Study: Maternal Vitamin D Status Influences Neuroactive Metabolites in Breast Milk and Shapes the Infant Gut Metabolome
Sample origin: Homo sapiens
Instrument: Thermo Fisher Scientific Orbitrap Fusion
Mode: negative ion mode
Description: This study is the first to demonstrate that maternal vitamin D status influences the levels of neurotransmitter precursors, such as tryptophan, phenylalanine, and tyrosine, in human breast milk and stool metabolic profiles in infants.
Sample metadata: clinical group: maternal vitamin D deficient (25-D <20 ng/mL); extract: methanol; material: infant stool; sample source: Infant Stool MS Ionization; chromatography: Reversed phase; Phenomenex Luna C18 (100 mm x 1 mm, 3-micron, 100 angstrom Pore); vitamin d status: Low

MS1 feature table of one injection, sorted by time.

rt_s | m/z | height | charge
1969 | 101.934 | 2.1e4 | -
1971 | 202.085 | 1.7e4 | -
1972 | 318.991 | 2.5e4 | -
1972 | 202.071 | 2.2e4 | -
1972 | 100.934 | 9.2e4 | -
1973 | 134.895 | 6.9e4 | -
1973 | 362.956 | 3.4e4 | -
1973 | 318.969 | 2.4e4 | -
1975 | 362.983 | 2.9e4 | -
1975 | 101.934 | 2.2e4 | -
1976 | 116.929 | 1.1e5 | -
1976 | 202.072 | 2.6e4 | -
1977 | 117.019 | 4.9e4 | -
1979 | 576.956 | 8.5e4 | 1
1979 | 618.484 | 3.9e4 | -
1979 | 362.983 | 3.1e4 | -
1979 | 318.991 | 2.5e4 | -
1979 | 318.969 | 2.4e4 | -
1980 | 418.973 | 2.8e4 | -
1980 | 116.928 | 1.3e5 | -
1982 | 144.923 | 1.3e5 | -
1982 | 117.019 | 3.4e4 | -
1983 | 202.071 | 1.8e4 | -
1983 | 134.895 | 5.7e4 | -
1983 | 132.923 | 5.3e4 | -
1984 | 100.934 | 1.3e5 | -
1984 | 112.986 | 3.9e4 | -
1984 | 101.934 | 1.7e4 | -
1984 | 144.923 | 1.0e5 | -
1985 | 178.843 | 4.8e4 | -
1985 | 362.956 | 4.5e4 | -
1985 | 318.969 | 2.8e4 | -
1985 | 325.184 | 2.1e4 | 1
1987 | 362.984 | 2.6e4 | -
1988 | 134.895 | 6.5e4 | -
1988 | 576.956 | 5.9e4 | -
1988 | 473.283 | 2.1e4 | -
1988 | 116.921 | 1.6e4 | -
1988 | 117.019 | 5.8e4 | -
1988 | 362.956 | 3.5e4 | -
